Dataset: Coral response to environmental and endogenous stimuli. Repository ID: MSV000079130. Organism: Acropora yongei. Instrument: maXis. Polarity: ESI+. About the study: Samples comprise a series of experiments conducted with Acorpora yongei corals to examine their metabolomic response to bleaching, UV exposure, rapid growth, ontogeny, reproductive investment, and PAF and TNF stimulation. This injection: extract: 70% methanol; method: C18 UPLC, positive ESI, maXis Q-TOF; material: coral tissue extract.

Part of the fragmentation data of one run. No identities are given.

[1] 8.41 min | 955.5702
strong (>30%): 149.1342 184.0787 226.9562 235.0015 293.1288 315.1930 403.2053 411.3475 430.9161 445.1230 471.1994 615.1702 622.1151 800.5097 838.1104 843.3386 951.1859 953.6611

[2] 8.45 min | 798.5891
strong (>30%): 184.0730
medium (5-30%): 119.0850 124.9985 129.0556 161.1324 175.1490 185.0766 267.2042 332.2259 359.2577 780.5521
weak (<5%): 107.0511 147.1121 159.1117 199.1456 226.9449 239.1794 634.4509

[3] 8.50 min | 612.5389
strong (>30%): 97.1027 111.1146 195.1722 221.2268 239.2377 240.2388 257.2487 297.2039 298.2080 299.2127 368.2065 380.2022 435.7769
medium (5-30%): 137.1320 270.9740 472.8697 519.3616 610.2161

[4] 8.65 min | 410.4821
strong (>30%): 131.0848 137.0575 139.0733 155.1090 171.0939 179.0779 189.1414 197.0839 242.2828 264.2060 274.1283 298.1084 316.2797 325.1756 351.1775 352.1740 372.8957 406.7711

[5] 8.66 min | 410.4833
strong (>30%): 137.0901 149.1346 150.0230 150.1245 158.1877 181.1104 184.0738 189.1687 197.0727 242.2809 251.1292 281.1750 293.1808 318.1050 358.8306 363.2588 369.0128 387.1724

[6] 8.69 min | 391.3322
strong (>30%): 123.0806 137.0969 179.1408 180.1418 335.2563
medium (5-30%): 95.0845 109.1097 119.0862 124.0830 136.1199 137.1295 148.1224 161.1296 174.1290 189.1658 267.2193 317.2738 359.2879

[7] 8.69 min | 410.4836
strong (>30%): 115.9621 123.0430 144.9929 189.0180 196.0707 197.1283 206.8978 242.2896 249.1795 252.0907 270.3156 294.1012 301.2189 349.1511 350.1633 367.2825 384.8688 408.2570

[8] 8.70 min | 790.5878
strong (>30%): 184.0757 385.2351 431.3095
medium (5-30%): 107.9658 190.9216 226.9494 244.9751 317.1009 362.9208 379.9185 386.2392 400.9433 425.3434 426.3387 432.3154 458.1587 681.1184 732.5018

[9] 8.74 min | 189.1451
strong (>30%): 134.0959 149.1192
medium (5-30%): 108.9094 135.1016 139.1297 148.1104 150.1256 158.9522 159.0977 160.1110 173.1131 174.1219 176.1367 189.1470

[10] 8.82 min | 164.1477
strong (>30%): 134.0951 135.1022
medium (5-30%): 91.0740 107.0691 108.0785 115.0580 117.0551 117.0701 119.0835 120.0795 121.0867 133.0832 136.0776 136.1078 146.0980 148.1124 149.1201 150.1149

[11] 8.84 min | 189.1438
strong (>30%): 134.0956 149.1193 158.0942
medium (5-30%): 103.9536 118.0714 118.9663 119.0705 123.0889 131.0727 144.0839 148.1075 159.1041 160.1100 174.1195
weak (<5%): 150.1217

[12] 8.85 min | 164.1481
strong (>30%): 134.0959 135.1032
medium (5-30%): 94.0652 105.0424 106.0627 106.9027 107.0694 115.0529 119.0774 120.0818 121.8339 133.0790 136.1132 142.9106 148.1096 149.1216 150.1202 162.1264

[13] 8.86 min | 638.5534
strong (>30%): 144.0979 151.1469 152.1485 193.1609 216.9209 226.9516 227.9559 268.2677 277.1907 283.2573 294.9616 295.1938 297.9153 330.8951 340.2425 523.2412 563.3745 636.5067

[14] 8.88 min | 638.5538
strong (>30%): 97.0635 131.0347 148.0963 151.1411 193.1615 211.1653 236.9252 244.9631 279.2003 284.9218 295.1897 309.1637 319.2599 341.2390 372.2928 503.4082 574.1500 636.3550

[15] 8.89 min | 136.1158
strong (>30%): 120.0804 121.0878 134.0970
medium (5-30%): 85.9910 94.0663 103.0571 106.0637 119.0708 121.0427 122.0884
weak (<5%): 91.0538 92.0460 104.0477 107.0708 115.0535 120.1030 123.1009 132.0782

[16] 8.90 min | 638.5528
strong (>30%): 109.1039 123.1163 132.9832 171.0605 193.1508 193.1702 226.9487 267.2687 282.9639 285.8402 290.2515 294.1774 295.1933 300.8885 327.1892 362.9298 381.2984 412.3382

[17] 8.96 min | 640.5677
strong (>30%): 123.1112 144.0954 151.1464 158.9615 171.0673 177.1618 187.1479 189.1243 193.1595 195.1629 267.2732 297.2028 368.8815 555.2406 598.2338 638.5364
medium (5-30%): 184.8869 242.9199

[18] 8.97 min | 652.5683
strong (>30%): 103.0387 144.1016 165.1635 207.1721 226.9484 291.1965 309.2032
medium (5-30%): 109.0969 123.0417 174.9546 175.9537 238.0867 279.0955 309.1450 312.9392 361.9728 370.2742 424.8685

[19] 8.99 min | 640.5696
strong (>30%): 267.2661 297.2068
medium (5-30%): 121.1034 123.1131 125.1334 144.1005 152.1508 185.0738 195.1717 196.1986 205.1635 213.1851 298.2076 304.2934 305.1237 356.2736 357.2804 638.5264

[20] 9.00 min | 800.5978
strong (>30%): 184.0722
medium (5-30%): 124.9999 183.1214 185.0751 239.1752 278.1555 336.9281 345.1902 355.0846 385.1767 439.3601 440.3201 486.2961 511.1340 524.8035 603.4528 605.4405 798.5993

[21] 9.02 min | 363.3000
strong (>30%): 179.1419
medium (5-30%): 95.0863 109.0977 121.1011 123.0788 124.0847 135.0773 135.1161 165.1276 180.1446 193.1645 331.2547
weak (<5%): 109.0633 147.1167 149.1365 177.1340 205.1617 275.2057

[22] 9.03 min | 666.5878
strong (>30%): 166.1290 297.2062 510.8456
medium (5-30%): 95.0812 158.9640 177.1648 193.1164 255.1104 293.2833 353.8964 381.2921 394.8645 396.9077 417.2790 465.2231 476.9448 492.9673 604.4495

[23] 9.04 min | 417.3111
strong (>30%): 385.2711 386.2750
medium (5-30%): 124.0828 150.1264 178.1680 180.0724 244.0602 297.2941 363.2884 375.3280 385.3219 387.2818
weak (<5%): 175.1524 219.0131 247.1698 308.2400 363.8920 364.2933

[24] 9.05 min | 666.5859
strong (>30%): 124.0451 175.9567 177.1679 205.0384 226.9506 239.9703 260.9420 268.9591 270.1455 271.1081 297.2090 329.2395 367.2291 380.2833 466.2366 541.4850 604.4651 605.4757

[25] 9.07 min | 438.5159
strong (>30%): 158.9652 173.0892 179.0653 198.0834 214.2565 224.8967 242.2863 266.2229 266.2781 270.3219 293.2330 305.1849 306.3089 339.3054 351.2198 363.2965 418.3008 419.4046

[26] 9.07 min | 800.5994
strong (>30%): 184.0735 800.5903
medium (5-30%): 98.9811 150.1236 158.9677 185.0804 216.9310 226.9548 298.8728 321.8763 346.8029 355.2520 417.3046 469.1873 738.4697 764.5620 780.5916 797.5197

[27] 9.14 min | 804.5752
strong (>30%): 745.4749 746.4857 747.4869
medium (5-30%): 123.9342 184.0717 185.0766 192.9425 226.9488 294.8865 310.9326 380.8499 394.8929 395.9020 636.9912 675.4890 743.4538 746.5425 790.7988

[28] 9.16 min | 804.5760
strong (>30%): 621.4827 745.4719 746.4729
medium (5-30%): 157.1249 184.0649 226.9468 242.9351 336.9238 362.9120 398.9519 404.9088 412.2382 472.8849 513.2770 557.8597 622.4862 747.4679 748.4588

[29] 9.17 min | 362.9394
strong (>30%): 90.9753 122.9786 158.9635 177.0216 179.1383 189.0803 195.0959 220.1743 224.9335 226.9529 252.1151 269.2262 307.2439 318.2348 361.1625 361.1890 361.2303
medium (5-30%): 211.0861

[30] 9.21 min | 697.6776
strong (>30%): 360.3225 361.3270
medium (5-30%): 184.0734 206.2368 224.0961 226.9473 283.1467 301.8856 310.2660 360.3922 361.2383 362.3340 402.8060 412.7525 460.2350 522.7449 560.7933 694.5526

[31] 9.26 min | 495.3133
strong (>30%): 153.1270 158.9602 158.9817 169.0819 179.1786 191.1057 226.9563 235.1389 239.1260 243.2087 288.8987 325.1208 347.8168 359.1162 381.2769 438.1846 457.3661 493.3038

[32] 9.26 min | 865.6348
strong (>30%): 393.2960 495.3006 496.3016
medium (5-30%): 111.1165 226.9470 243.9479 264.9336 295.9501 394.2970 438.8014 443.3112 456.8129 459.8849 495.2462 495.8000 496.0614 496.3581 526.8253

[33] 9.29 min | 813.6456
strong (>30%): 443.3102
medium (5-30%): 184.0789 200.9568 201.1273 226.9554 337.0234 337.0636 338.9296 388.2532 393.3026 394.2932 404.9171 407.8426 444.3190 445.3302 447.3474 580.8345 618.4650

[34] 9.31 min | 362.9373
strong (>30%): 90.9698 133.0995 151.1093 158.9639 161.0157 180.1469 182.0967 192.1552 226.9532 227.9557 249.1476 299.1529 303.2839

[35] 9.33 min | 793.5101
strong (>30%): 184.0717
medium (5-30%): 90.9737 186.0825 211.1445 219.2133 246.9256 249.8049 252.8780 331.0944 335.2610 388.8430 393.3007 539.7536 608.5055 613.4740 731.6506 737.5383 790.5826

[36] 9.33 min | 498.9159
strong (>30%): 158.9635
medium (5-30%): 95.0852 173.0751 200.9495 226.9542 270.1486 273.1499 275.7513 315.1509 341.1094 343.3036 363.2808 372.1728 400.8434 433.0923 478.5334 496.2923 496.4120

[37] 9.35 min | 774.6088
strong (>30%): 218.9689 226.9578 227.9531 250.8567 292.9248 300.8943 321.2108 333.1292 362.9339 363.9293 420.8872 430.9167 434.9044 436.8489 519.4064 568.7491 718.5215 771.4651

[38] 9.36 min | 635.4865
strong (>30%): 226.9527 294.9447
medium (5-30%): 93.0681 158.9618 183.1163 216.9240 263.1843 285.2271 289.1498 296.8790 300.8977 333.2345 357.2372 362.9283 479.3307 601.4569 617.4686 632.5039

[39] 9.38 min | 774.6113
strong (>30%): 104.1090 132.1005 135.0053 141.0917 226.9512 228.9653 294.9406 362.9264 364.2981 388.6533 404.9260 413.2825 427.3010 431.9127 453.1964 494.2726 502.9337 692.8598

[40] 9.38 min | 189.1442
strong (>30%): 134.0966 149.1187
medium (5-30%): 102.9519 117.0597 135.1025 135.9249 135.9643 150.1280 159.0923 174.1082 174.1292 186.0988

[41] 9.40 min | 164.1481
strong (>30%): 134.0949 135.1030
medium (5-30%): 105.0445 106.0660 107.0468 107.0695 118.0632 120.0795 120.9612 121.0841 122.0977 132.0795 136.1038 147.0974 148.1120 149.1200 150.1214 162.1316

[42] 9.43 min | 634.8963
strong (>30%): 226.9516
medium (5-30%): 132.9892 207.1406 227.9555 247.2035 267.1308 267.1666 294.9371 304.2514 374.1327 394.0225 413.2452 431.1181 461.3151 484.8001 495.4403 544.7947 632.4622

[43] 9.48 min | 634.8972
strong (>30%): 226.9523
medium (5-30%): 150.1301 158.9658 210.0384 216.9150 250.1888 260.9194 289.2137 297.2460 362.9434 386.2325 390.2205 398.1069 413.2664 421.9125 437.8643 487.4561 577.4247

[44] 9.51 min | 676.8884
strong (>30%): 200.9521 226.9525 336.9285
medium (5-30%): 123.1160 127.0355 184.8929 252.8785 268.9337 270.0379 278.2094 291.0277 312.9438 320.8262 320.8904 337.1666 341.1910 362.9251 615.3350

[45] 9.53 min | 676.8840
strong (>30%): 200.9515 226.9510
medium (5-30%): 158.9678 167.1161 268.9956 305.2497 336.8596 336.9323 337.2286 343.8871 396.3226 397.2343 404.9232 407.8996 450.9925 507.2239 601.4528 609.3463

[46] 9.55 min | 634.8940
strong (>30%): 158.9625 226.9513
medium (5-30%): 116.0562 135.0029 265.1992 293.1288 294.9436 306.2267 310.1046 361.2691 362.9309 394.2995 442.3102 546.9017 569.3274 632.5230 633.1338 633.3864

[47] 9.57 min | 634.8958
strong (>30%): 226.9511
medium (5-30%): 158.9626 163.0295 200.9463 277.0875 294.9446 296.8719 310.9460 365.2325 373.2249 375.3232 394.3031 430.9612 432.9093 502.8748 525.8156 569.3886 632.3522

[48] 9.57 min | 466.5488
strong (>30%): 107.9693 129.9860 135.0004 158.9676 169.9939 175.9457 207.1349 233.0771 243.2798 253.1118 263.2031 289.1453 294.3189 312.3242 322.8565 341.1786 407.2151 452.6703

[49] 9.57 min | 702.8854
strong (>30%): 226.9503
medium (5-30%): 140.9543 158.9612 228.9482 294.9325 317.2206 348.9977 362.9258 363.9308 366.1916 375.2808 378.9407 388.2525 430.9086 533.3954 566.8366 572.8558 621.4595

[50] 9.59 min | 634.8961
strong (>30%): 158.9641 226.9526 294.9424
medium (5-30%): 137.0596 216.9269 227.9620 233.9200 294.8592 303.2150 320.8577 362.9211 409.7621 415.3607 423.8933 430.8361 519.0344 571.5002 598.4296

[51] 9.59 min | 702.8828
strong (>30%): 226.9509
medium (5-30%): 181.1207 221.0441 227.9604 241.1988 254.9520 294.9396 343.1415 362.9234 363.9336 394.8297 403.0180 420.8871 430.9125 447.2676 501.4175 503.4070 700.4661

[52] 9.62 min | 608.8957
strong (>30%): 200.9525
medium (5-30%): 158.9653 197.9704 207.1442 239.1233 248.9063 265.9581 270.9913 275.1966 277.1811 279.1028 337.9305 338.8383 344.8102 516.8834 606.3725 606.4578 607.3285

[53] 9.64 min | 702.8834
strong (>30%): 226.9522
medium (5-30%): 135.0124 158.9659 200.9543 208.8836 224.9314 294.9427 327.1880 336.9324 343.8536 362.8375 362.9226 369.2877 381.1882 393.3047 443.8778 499.2811 699.9506

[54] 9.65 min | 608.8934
strong (>30%): 200.9518
medium (5-30%): 135.0008 136.0109 158.9630 202.9748 221.1626 223.0936 223.2036 226.9534 249.1576 268.9334 293.9136 335.8665 369.1921 378.9069 388.8577 476.8766 551.4780

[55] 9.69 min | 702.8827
strong (>30%): 226.9521 362.9279
medium (5-30%): 143.1604 158.9603 199.1253 200.9529 218.9243 220.1038 228.9573 232.8919 294.9412 364.9284 366.3098 378.9127 383.1832 466.5386 524.8397 645.4213

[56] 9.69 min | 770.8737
strong (>30%): 184.0745 226.9505 294.9351 362.9285 430.9123 466.5236
medium (5-30%): 158.9647 182.0940 185.0683 273.2087 415.3114 467.5429 498.8931 512.0881 556.8033 558.8245 643.4863 664.7926

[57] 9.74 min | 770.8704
strong (>30%): 184.0731 226.9531
medium (5-30%): 130.0344 158.9654 172.1161 184.0984 193.1340 227.9527 284.9154 294.8579 294.9369 362.9257 430.8480 430.9131 431.9284 437.8157 447.9174 572.7922

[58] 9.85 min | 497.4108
strong (>30%): 158.9617 226.9497
medium (5-30%): 159.9718 187.1479 231.9330 294.9509 309.8100 343.2661 346.1815 346.2741 372.2612 385.2193 393.1184 401.2691 426.7902 433.1660 495.2367 495.4892

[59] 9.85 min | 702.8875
strong (>30%): 158.9668 226.9507 294.9376
medium (5-30%): 135.0073 142.1358 184.8868 200.9496 217.9477 340.8074 362.9230 416.8619 420.9025 430.9146 497.3604 551.3315 645.5299 651.1672 700.5806

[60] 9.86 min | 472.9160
strong (>30%): 134.9994 137.1339 150.1264 158.9614 178.1622 184.8838 200.8617 200.9529 210.1880 214.0546 237.1142 250.8971 259.0544 432.2263 449.2639 471.2335 471.3258 471.3560

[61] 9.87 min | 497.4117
strong (>30%): 158.9639 226.9505
medium (5-30%): 90.9784 107.9713 159.9686 160.9680 197.0752 200.9524 211.0883 218.9306 255.1269 294.9379 307.1612 343.2592 371.2582 409.1863 479.3880 495.2157

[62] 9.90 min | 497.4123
strong (>30%): 158.9639 226.9500
medium (5-30%): 90.9739 156.9436 179.0673 213.0115 217.0827 230.9300 238.9113 249.1485 294.9589 349.1516 388.1012 407.2329 428.7472 462.2152 477.3337 494.5515

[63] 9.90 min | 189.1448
strong (>30%): 134.0958 149.1206
medium (5-30%): 116.0609 118.9626 130.9572 135.0992 142.9848 147.0880 148.1109 150.1246 174.1178
weak (<5%): 145.0099

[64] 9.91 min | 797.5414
strong (>30%): 184.0746 404.9149
medium (5-30%): 137.0622 200.9556 226.9483 311.9342 320.8658 389.8517 420.8634 437.8652 442.2990 451.1618 456.8611 495.2831 523.2698 558.7231 584.4916 683.8491

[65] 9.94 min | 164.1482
strong (>30%): 134.0954 135.1028
medium (5-30%): 106.0645 107.0506 107.0732 119.0683 119.0879 120.0792 121.0856 132.0749 133.0855 134.1322 136.1041 146.0766 148.1103 149.1178 150.1222
weak (<5%): 108.0682

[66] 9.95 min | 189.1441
strong (>30%): 134.0953 149.1177
medium (5-30%): 100.9541 104.0450 106.9049 107.0794 118.9663 128.9669 134.1691 135.0962 144.0832 150.1212 158.0918 160.1125 161.1116 172.1176 174.1109 174.1214

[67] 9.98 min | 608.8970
strong (>30%): 200.9538 226.9506
medium (5-30%): 129.9886 133.9806 134.9985 158.9647 197.9787 223.1292 241.0876 243.9514 252.8718 332.8932 336.9265 338.8419 371.0797 387.2502 453.2729 492.1780

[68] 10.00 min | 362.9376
strong (>30%): 122.9797 158.9642 179.0867 182.8967 205.0938 230.0566 295.1107 344.2617 359.8925 361.1395
medium (5-30%): 104.9677 149.0187 161.0170 176.9836 226.9550 231.0629 344.2247 361.3513

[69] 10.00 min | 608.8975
strong (>30%): 200.9533
medium (5-30%): 158.9603 181.0443 212.9921 213.9546 226.9508 243.9392 265.9667 269.8463 281.0028 310.9312 336.9246 362.9294 393.2126 413.2691 447.9063 461.3662 539.3550

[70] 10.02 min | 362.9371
strong (>30%): 158.9639 211.1298
medium (5-30%): 90.9745 102.9579 104.9689 120.0892 123.0825 145.0598 149.1268 179.1426 180.1442 226.9431 230.0598 232.0696 242.0510 249.1487 271.2812 319.2409

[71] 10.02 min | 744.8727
strong (>30%): 200.9505 226.9528 336.9266 404.9137 430.9160
medium (5-30%): 158.9612 235.1326 249.1413 265.9610 275.1663 362.9201 374.8725 383.3119 385.8917 388.8395 446.8942 476.8756 518.7707

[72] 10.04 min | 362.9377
strong (>30%): 90.9753 102.9496 177.1248 179.1396 205.0804 217.1079 240.0561 249.1597 251.1301
medium (5-30%): 109.0656 161.1416 195.0263 230.0513 232.0581 295.0872 301.1003 361.2115 361.2418

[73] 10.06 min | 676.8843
strong (>30%): 200.9517 226.9531 336.9252
medium (5-30%): 151.0757 174.9343 265.9689 268.9519 296.1087 304.9233 311.1441 320.8658 337.1011 337.8579 404.9278 405.9410 472.9179 583.7994 644.5801

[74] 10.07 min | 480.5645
strong (>30%): 107.9613 137.0576 141.9658 190.9276 197.1120 209.0854 218.9341 233.1238 251.1222 261.1420 261.1838 265.1387 270.3097 343.1368 357.1478 367.2490 411.3480 477.2732
